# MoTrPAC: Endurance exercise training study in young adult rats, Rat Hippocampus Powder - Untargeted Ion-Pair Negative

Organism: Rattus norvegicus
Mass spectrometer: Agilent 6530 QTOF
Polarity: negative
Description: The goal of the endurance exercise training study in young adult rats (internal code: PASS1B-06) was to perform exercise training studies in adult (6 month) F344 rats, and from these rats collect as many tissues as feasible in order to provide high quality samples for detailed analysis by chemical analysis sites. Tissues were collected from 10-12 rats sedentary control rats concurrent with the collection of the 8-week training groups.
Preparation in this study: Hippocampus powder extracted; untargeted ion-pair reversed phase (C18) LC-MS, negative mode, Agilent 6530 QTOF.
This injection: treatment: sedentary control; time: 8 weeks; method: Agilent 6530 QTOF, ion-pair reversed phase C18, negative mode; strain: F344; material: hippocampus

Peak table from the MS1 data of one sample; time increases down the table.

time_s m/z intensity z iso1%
575 478.029 1.4e3 - -
575 415.096 1.2e3 - -
575 200.058 1.1e3 - -
575 675.058 1.0e3 - -
575 273.966 9.8e2 - -
576 974.106 2.1e3 - -
576 652.340 1.6e3 1 45
576 392.113 1.3e3 - -
576 799.116 1.1e3 - -
576 1171.132 1.0e3 - -
576 996.089 9.7e2 - -
577 777.075 3.7e3 1 27
577 883.476 2.5e3 1 45
577 1147.141 2.4e3 1 42
577 1169.127 2.1e3 - -
577 1191.099 1.8e3 1 42
577 906.125 1.3e3 - -
577 799.057 1.3e3 - -
578 886.449 2.6e3 1 57
578 659.111 2.1e3 - -
578 1183.078 1.9e3 1 48
578 961.085 1.6e3 - -
578 662.050 1.4e3 - -
578 842.426 1.1e3 - -
578 576.074 1.1e3 - -
578 927.108 1.1e3 1 75
578 1192.195 1.0e3 - -
578 982.020 9.5e2 - -
579 788.067 4.8e3 1 39
579 834.089 4.6e3 1 31
579 856.071 3.3e3 - -
579 810.051 2.8e3 1 36
579 1084.092 2.3e3 - -
579 1106.073 1.9e3 1 40
579 709.033 1.8e3 - -
579 682.128 1.7e3 - -
579 878.053 1.7e3 - -
579 832.034 1.5e3 1 41
579 963.151 1.1e3 - -
579 941.097 1.1e3 - -
580 1045.053 4.7e3 1 42
580 382.101 3.8e3 1 35
580 275.018 1.8e3 - -
580 917.125 1.7e3 1 40
580 1138.368 1.5e3 1 58
580 884.143 1.0e3 - -
580 547.001 9.6e2 - -
581 1130.075 4.0e3 1 46
581 207.015 3.9e3 - -
581 718.040 3.4e3 1 29
581 135.030 2.5e3 - -
581 1152.054 2.0e3 1 49
581 672.021 1.9e3 - -
581 740.022 1.5e3 - -
581 1067.034 1.4e3 - -
581 115.004 1.3e3 - -
582 962.069 3.9e3 1 32
582 526.995 2.5e3 - -
582 968.045 1.8e3 - -
582 358.055 1.3e3 - -
582 823.063 1.2e3 - -
583 402.995 3.6e3 1 17
583 929.005 2.9e3 1 40
583 801.079 2.2e3 1 37
583 868.002 2.0e3 - -
583 1006.033 1.0e3 1 76
584 504.078 3.1e3 1 35
584 678.097 3.0e3 1 25
584 184.986 3.0e3 - -
584 464.000 2.5e3 - -
584 1098.377 2.3e3 1 37
584 1137.150 1.6e3 1 46
584 766.039 1.5e3 - -
584 137.038 1.4e3 - -
584 821.436 1.3e3 - -
584 548.978 1.2e3 - -
584 325.072 1.2e3 - -
584 824.414 9.9e2 - -
584 1093.020 9.8e2 - -
585 628.009 1.4e3 - -
585 716.110 1.3e3 1 47
585 678.013 1.2e3 - -
585 649.992 1.1e3 - -
585 656.030 1.0e3 - -
586 930.477 4.5e3 1 38
586 927.502 4.0e3 1 45
586 539.986 1.6e3 - -
586 1146.075 1.1e3 - -
587 605.108 3.7e3 1 24
587 1185.091 3.2e3 1 55
587 306.076 2.4e3 - -
587 928.060 2.2e3 - -
587 884.002 1.5e3 - -
587 921.420 9.7e2 - -
588 959.986 4.0e3 1 18
588 764.055 3.9e3 1 39
588 965.447 3.1e3 1 47
588 827.043 1.8e3 1 32
588 561.965 1.1e3 - -
589 882.035 2.4e3 - -
589 815.358 2.2e3 1 41
589 709.111 9.4e2 - -
590 1107.141 4.2e3 1 34
590 696.142 3.4e3 1 41
590 1104.045 2.7e3 1 35
590 806.050 2.5e3 - -
590 1009.474 2.1e3 1 58
590 1180.033 1.6e3 - -
590 1068.120 1.5e3 - -
590 1053.499 1.5e3 1 41
590 768.100 1.4e3 - -
590 850.108 1.2e3 - -
591 1048.077 4.1e3 1 32
591 972.529 2.2e3 - -
591 641.205 2.0e3 1 30
591 1042.059 1.6e3 - -
591 1102.078 1.5e3 - -
591 59.015 1.5e3 - -
591 847.137 1.5e3 - -
591 820.916 1.3e3 - -
592 722.949 3.7e3 - -
592 1113.127 3.4e3 1 49
592 782.014 3.3e3 1 31
592 798.933 2.9e3 - -
592 885.966 2.7e3 - -
592 436.956 2.3e3 - -
592 1160.910 1.9e3 - -
592 1169.091 1.7e3 - -
592 1056.928 1.2e3 - -
593 523.990 3.3e3 - -
593 545.973 1.8e3 - -
593 1171.961 1.6e3 - -
593 1084.928 1.5e3 - -
593 907.951 1.4e3 - -
593 360.970 1.2e3 - -
593 865.463 1.1e3 - -
593 648.975 1.1e3 - -
594 971.527 3.6e3 - -
594 685.005 2.3e3 - -
594 1143.966 2.0e3 - -
594 345.009 1.5e3 - -
594 905.961 1.4e3 - -
594 1046.982 1.1e3 - -
594 1034.121 1.1e3 1 46
594 973.000 9.5e2 - -
595 912.075 4.3e3 1 26
595 720.011 4.1e3 1 29
595 681.073 3.8e3 1 29
595 772.041 3.3e3 - -
595 781.037 3.1e3 - -
595 807.045 2.5e3 - -
595 869.048 2.2e3 - -
595 441.042 1.7e3 - -
595 1108.095 1.3e3 - -
595 1147.042 1.1e3 - -
595 999.236 1.0e3 - -
596 809.983 4.8e3 1 24
596 1136.025 3.0e3 1 27
596 1070.975 2.0e3 - -
596 739.007 1.9e3 - -
596 1021.079 1.6e3 - -
596 773.084 1.1e3 - -
596 686.050 1.0e3 - -
597 693.000 4.1e3 1 21
597 368.999 3.0e3 - -
597 1022.952 2.9e3 - -
597 1158.005 2.8e3 - -
597 730.977 2.3e3 - -
597 826.038 2.0e3 - -
597 868.070 1.9e3 - -
597 803.977 1.2e3 - -
597 1054.980 1.2e3 - -
597 1000.973 1.2e3 - -
597 1043.055 1.2e3 - -
597 1169.022 9.6e2 1 70
598 780.033 4.7e3 - -
598 1109.985 4.3e3 - -
598 897.015 3.4e3 1 57
598 1120.029 2.1e3 1 46
598 818.011 1.9e3 1 41
598 690.985 1.6e3 - -
598 1142.012 1.5e3 1 56
598 893.899 1.5e3 - -
598 532.980 1.5e3 - -
598 530.007 1.2e3 - -
598 831.963 1.2e3 - -
598 1044.935 1.1e3 - -
598 986.104 1.0e3 - -
599 1175.037 3.5e3 1 32
599 769.989 3.4e3 1 32
599 682.957 1.8e3 - -
599 1131.967 1.7e3 - -
599 552.997 1.5e3 - -
599 918.997 1.0e3 - -
599 1163.991 9.9e2 - -
600 1197.018 2.6e3 - -
600 802.013 1.4e3 1 57
600 513.004 1.2e3 - -
600 1002.006 1.1e3 - -
600 978.935 1.0e3 - -
